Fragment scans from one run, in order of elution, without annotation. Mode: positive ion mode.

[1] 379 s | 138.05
69.044 : 9
81.953 : 13
93.980 : 2
95.907 : 100
96.870 : 10
107.930 : 3
108.995 : 2
110.002 : 43
110.919 : 9
119.931 : 22
121.032 : 9

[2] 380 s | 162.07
118.925 : 38
119.834 : 100
133.860 : 4
136.872 : 3
137.953 : 5
143.984 : 3
147.157 : 5

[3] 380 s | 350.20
218.009 : 2
232.101 : 2
246.181 : 3
260.201 : 3
261.089 : 2
262.259 : 3
274.246 : 2
276.295 : 3
278.120 : 4
279.170 : 4
286.098 : 5
288.147 : 11
289.286 : 4
290.183 : 9
291.171 : 3
304.211 : 15
305.148 : 7
306.151 : 12
307.038 : 3
314.152 : 7
315.041 : 5
318.175 : 4
319.120 : 2
322.272 : 4
331.249 : 7
332.108 : 100
333.062 : 27
340.851 : 4

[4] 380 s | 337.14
178.001 : 2
221.079 : 2
231.108 : 2
249.101 : 2
251.128 : 2
263.021 : 4
272.255 : 2
273.118 : 5
274.142 : 2
275.106 : 6
276.067 : 2
277.115 : 5
278.286 : 3
290.250 : 2
291.115 : 13
292.115 : 6
293.230 : 9
294.036 : 3
301.075 : 9
302.108 : 2
305.153 : 5
307.225 : 3
309.272 : 4
318.243 : 14
319.148 : 100
320.246 : 15
328.188 : 3

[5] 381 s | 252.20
99.930 : 3
166.042 : 3
176.121 : 2
177.167 : 2
178.117 : 100
182.070 : 3
190.132 : 3
192.107 : 7
194.152 : 6
206.034 : 13
207.205 : 2
208.137 : 9
209.214 : 2
210.006 : 3
216.188 : 8
219.986 : 4
222.006 : 2
224.121 : 6
234.113 : 91
235.062 : 7

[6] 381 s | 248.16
146.093 : 2
174.104 : 4
176.049 : 3
184.127 : 3
186.049 : 4
188.076 : 7
188.907 : 4
190.090 : 5
191.175 : 2
201.140 : 3
202.197 : 15
203.171 : 9
204.113 : 14
205.117 : 3
206.071 : 46
212.104 : 8
213.126 : 3
217.120 : 3
218.165 : 3
219.133 : 2
220.083 : 11
227.863 : 5
230.075 : 100
231.098 : 23
233.124 : 3
239.162 : 7
239.774 : 3

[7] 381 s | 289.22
113.888 : 22
128.004 : 4
144.176 : 4
146.985 : 4
176.081 : 12
198.098 : 50
203.164 : 16
216.153 : 4
218.256 : 5
227.125 : 5
228.115 : 6
229.024 : 5
230.131 : 35
231.009 : 10
243.104 : 14
244.173 : 14
245.146 : 20
246.135 : 10
247.159 : 4
253.002 : 6
257.113 : 4
259.170 : 6
260.986 : 11
262.026 : 4
271.106 : 100
271.987 : 38
274.058 : 10
280.237 : 5

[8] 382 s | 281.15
137.040 : 2
147.042 : 11
165.036 : 11
165.965 : 2
177.979 : 4
183.185 : 10
193.005 : 3
206.017 : 3
207.174 : 4
208.057 : 3
219.135 : 5
220.192 : 2
221.139 : 8
222.095 : 4
223.249 : 3
234.203 : 3
235.109 : 21
236.094 : 5
237.076 : 14
245.105 : 5
246.069 : 2
249.120 : 4
253.106 : 5
262.237 : 22
263.115 : 100
264.103 : 12

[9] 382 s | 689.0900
378.903 : 7
391.190 : 8
477.380 : 8
502.150 : 12
504.443 : 6
555.269 : 6
579.242 : 5
590.305 : 7
593.640 : 6
624.051 : 7
626.400 : 12
627.479 : 12
628.404 : 6
634.994 : 6
642.111 : 7
644.172 : 23
645.106 : 10
652.179 : 7
653.029 : 22
653.584 : 11
654.216 : 16
657.246 : 12
658.311 : 6
667.699 : 8
670.282 : 81
671.167 : 100
671.943 : 7
679.638 : 9

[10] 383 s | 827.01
353.094 : 7
418.204 : 6
472.388 : 5
538.050 : 8
539.170 : 10
577.060 : 5
594.182 : 5
663.976 : 7
681.032 : 8
715.116 : 13
721.337 : 8
755.080 : 11
763.335 : 7
765.421 : 10
768.230 : 8
781.100 : 15
782.273 : 5
783.055 : 22
786.244 : 9
791.771 : 9
792.338 : 6
799.133 : 6
805.329 : 16
808.118 : 67
809.272 : 100
810.121 : 22
816.458 : 7
817.513 : 6

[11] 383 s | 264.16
202.045 : 3
204.111 : 2
215.046 : 40
218.074 : 6
220.118 : 5
228.199 : 2
244.115 : 5
246.070 : 100
247.101 : 5
254.900 : 3

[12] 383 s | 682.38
517.248 : 4
530.278 : 4
537.248 : 4
548.125 : 4
551.218 : 5
561.360 : 5
564.517 : 3
583.091 : 6
600.289 : 6
602.085 : 5
603.164 : 5
604.175 : 4
620.258 : 14
621.203 : 5
628.326 : 6
636.250 : 14
637.445 : 6
638.266 : 23
646.169 : 14
647.124 : 5
650.790 : 23
651.997 : 5
660.660 : 5
663.205 : 6
664.126 : 100
665.246 : 32
669.862 : 4
673.017 : 9

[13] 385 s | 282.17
150.098 : 2
154.996 : 2
166.140 : 4
183.019 : 3
184.107 : 2
192.057 : 3
196.066 : 2
208.070 : 12
211.161 : 2
218.044 : 4
220.103 : 8
221.104 : 4
222.069 : 9
223.092 : 6
236.120 : 16
237.159 : 5
238.172 : 16
240.152 : 3
246.050 : 15
247.120 : 3
250.187 : 6
254.170 : 6
259.130 : 2
263.216 : 9
264.130 : 100
265.117 : 9
267.160 : 3
272.858 : 6

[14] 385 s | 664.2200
367.342 : 4
408.224 : 6
441.374 : 4
448.439 : 4
532.519 : 4
562.245 : 4
572.261 : 4
575.115 : 6
577.162 : 4
584.055 : 18
592.196 : 4
601.352 : 4
602.153 : 6
610.786 : 11
612.174 : 5
617.750 : 4
620.239 : 31
623.131 : 4
628.273 : 18
629.191 : 10
632.403 : 7
633.066 : 4
642.120 : 7
645.234 : 31
646.062 : 100
647.154 : 25
654.500 : 16
655.698 : 5

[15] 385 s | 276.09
122.019 : 4
176.162 : 4
188.078 : 6
190.164 : 5
191.064 : 3
202.123 : 5
204.161 : 3
214.150 : 12
215.212 : 3
216.057 : 11
217.107 : 5
218.135 : 4
229.052 : 5
230.063 : 25
231.117 : 9
232.177 : 20
234.113 : 5
240.092 : 6
245.122 : 5
246.018 : 5
247.098 : 6
248.091 : 8
253.225 : 3
257.112 : 34
258.098 : 100
259.022 : 14
261.253 : 3
276.088 : 83

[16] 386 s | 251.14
138.089 : 2
139.043 : 3
177.056 : 3
190.136 : 2
191.048 : 5
192.130 : 5
195.068 : 3
203.229 : 2
205.102 : 9
206.046 : 6
207.076 : 7
208.109 : 4
209.079 : 3
215.084 : 12
216.111 : 5
219.093 : 7
223.149 : 9
232.056 : 9
233.081 : 100
234.003 : 12

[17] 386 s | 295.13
176.182 : 3
179.200 : 4
194.069 : 3
205.976 : 3
207.128 : 4
208.033 : 3
219.116 : 3
220.054 : 4
222.030 : 4
232.044 : 6
233.211 : 7
234.064 : 9
235.168 : 7
236.090 : 6
238.217 : 4
248.134 : 9
249.081 : 23
250.164 : 13
251.064 : 14
258.191 : 6
259.091 : 9
263.032 : 6
266.106 : 4
267.068 : 6
276.199 : 35
277.025 : 100
278.044 : 15
286.132 : 4

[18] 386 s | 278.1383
162.956 : 9
178.048 : 3
180.035 : 3
190.147 : 6
191.963 : 4
202.108 : 3
204.020 : 4
205.187 : 4
214.102 : 3
214.939 : 4
216.034 : 18
218.089 : 12
219.194 : 3
220.141 : 5
232.036 : 17
233.040 : 7
234.117 : 17
235.148 : 3
236.129 : 5
242.131 : 7
246.131 : 6
248.191 : 4
249.041 : 3
250.051 : 5
259.170 : 7
260.157 : 100
261.073 : 14
269.177 : 4

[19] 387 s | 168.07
107.957 : 3
108.930 : 4
112.077 : 8
122.050 : 4
123.916 : 12
124.886 : 3
125.922 : 100
126.983 : 5
138.055 : 7
140.036 : 12
141.036 : 3
149.950 : 46
151.101 : 10

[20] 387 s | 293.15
192.139 : 3
204.134 : 3
205.170 : 4
206.118 : 3
217.109 : 3
218.175 : 3
219.168 : 3
220.127 : 5
221.206 : 3
230.168 : 5
231.063 : 7
232.154 : 5
233.133 : 7
234.122 : 5
235.053 : 3
246.086 : 6
247.151 : 15
248.116 : 6
249.158 : 14
250.210 : 4
257.146 : 5
261.074 : 6
263.094 : 5
264.293 : 4
265.099 : 4
274.155 : 30
275.090 : 100
276.150 : 16

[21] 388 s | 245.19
85.944 : 66
132.073 : 13
145.098 : 3
147.925 : 4
158.944 : 5
171.003 : 3
173.177 : 4
183.096 : 5
185.054 : 6
186.165 : 9
188.183 : 5
189.034 : 4
199.101 : 32
200.150 : 19
201.083 : 17
202.240 : 6
203.178 : 6
204.130 : 4
214.235 : 8
215.125 : 6
215.947 : 5
217.113 : 20
218.032 : 3
227.065 : 100
228.171 : 32
230.164 : 11
231.070 : 5
235.755 : 7

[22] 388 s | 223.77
123.933 : 3
138.138 : 3
147.076 : 3
147.981 : 3
149.051 : 5
150.040 : 6
151.076 : 4
161.050 : 3
162.967 : 10
164.187 : 10
164.987 : 10
167.088 : 4
168.059 : 4
176.126 : 5
177.132 : 22
178.039 : 21
179.045 : 11
180.090 : 9
181.196 : 5
182.035 : 4
188.093 : 24
193.080 : 6
195.242 : 5
196.157 : 8
205.107 : 71
206.025 : 100
207.124 : 15
208.093 : 3

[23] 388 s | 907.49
368.998 : 4
406.161 : 10
470.803 : 7
499.222 : 10
500.149 : 4
533.318 : 5
552.474 : 6
594.880 : 5
625.331 : 12
627.640 : 17
638.344 : 5
656.535 : 12
699.378 : 10
704.284 : 4
733.584 : 4
784.212 : 8
799.117 : 9
827.362 : 14
843.887 : 22
844.614 : 6
845.287 : 11
852.948 : 5
858.569 : 5
863.099 : 31
868.756 : 5
888.658 : 6
889.299 : 100
897.491 : 9

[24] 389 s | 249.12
203.144 : 3
205.234 : 3
206.128 : 3
207.103 : 2
230.210 : 4
231.023 : 100
232.072 : 5

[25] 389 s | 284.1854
96.001 : 7
126.126 : 2
127.020 : 4
140.088 : 10
158.033 : 83
170.008 : 7
196.244 : 3
210.126 : 4
214.253 : 4
220.211 : 2
222.108 : 3
223.168 : 4
224.022 : 10
225.033 : 5
230.984 : 3
238.084 : 13
239.102 : 7
240.132 : 11
242.199 : 4
243.110 : 3
247.950 : 17
249.222 : 3
256.181 : 4
265.020 : 3
266.117 : 100
267.097 : 17
275.099 : 8
275.708 : 3

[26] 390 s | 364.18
186.201 : 3
259.097 : 3
259.954 : 3
274.076 : 2
275.106 : 3
276.127 : 2
277.182 : 3
278.089 : 3
290.191 : 5
291.162 : 4
300.159 : 2
301.154 : 3
302.101 : 7
303.124 : 5
304.196 : 11
305.216 : 3
318.180 : 11
319.069 : 8
320.109 : 16
321.231 : 3
328.137 : 11
329.091 : 4
332.097 : 4
336.089 : 3
345.210 : 18
346.142 : 100
347.133 : 33
355.211 : 3

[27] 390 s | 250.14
178.053 : 2
190.040 : 3
204.020 : 6
205.129 : 2
206.115 : 4
207.170 : 2
208.130 : 4
215.069 : 12
222.061 : 4
231.104 : 20
232.089 : 100
233.035 : 6
240.890 : 2

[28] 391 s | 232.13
172.147 : 2
186.026 : 4
188.073 : 3
190.071 : 3
200.997 : 100
204.117 : 4
214.092 : 21
215.119 : 4
217.039 : 3

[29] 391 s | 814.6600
249.093 : 6
288.275 : 9
371.298 : 10
436.369 : 9
460.394 : 10
517.729 : 11
573.750 : 7
579.262 : 8
591.474 : 7
604.571 : 12
608.223 : 8
610.464 : 8
665.293 : 9
668.162 : 14
713.383 : 14
726.865 : 13
751.225 : 8
768.406 : 11
770.584 : 22
774.369 : 7
778.431 : 16
784.261 : 16
787.107 : 14
796.077 : 100
796.609 : 7
797.145 : 19
798.233 : 11
805.403 : 8

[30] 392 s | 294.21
124.032 : 4
161.186 : 3
164.110 : 3
176.071 : 3
178.139 : 7
192.162 : 3
206.090 : 3
208.109 : 4
220.268 : 4
222.184 : 3
230.126 : 4
232.215 : 7
234.043 : 9
235.177 : 2
238.101 : 3
248.080 : 17
249.099 : 6
250.127 : 20
250.984 : 3
258.177 : 7
258.936 : 2
262.131 : 4
266.161 : 6
272.819 : 2
275.105 : 3
276.160 : 100
277.098 : 24
284.996 : 8

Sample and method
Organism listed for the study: Coral reef sea water
Mass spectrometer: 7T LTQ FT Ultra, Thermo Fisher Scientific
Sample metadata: method: reverse phase LC, positive ESI, FT-ICR; treatment: off reef seawater; setting: near-shore hard bottom reef; material: seawater dissolved organic matter extract
Study: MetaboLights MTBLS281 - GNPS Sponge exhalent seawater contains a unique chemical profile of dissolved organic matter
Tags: Coral reef sea water
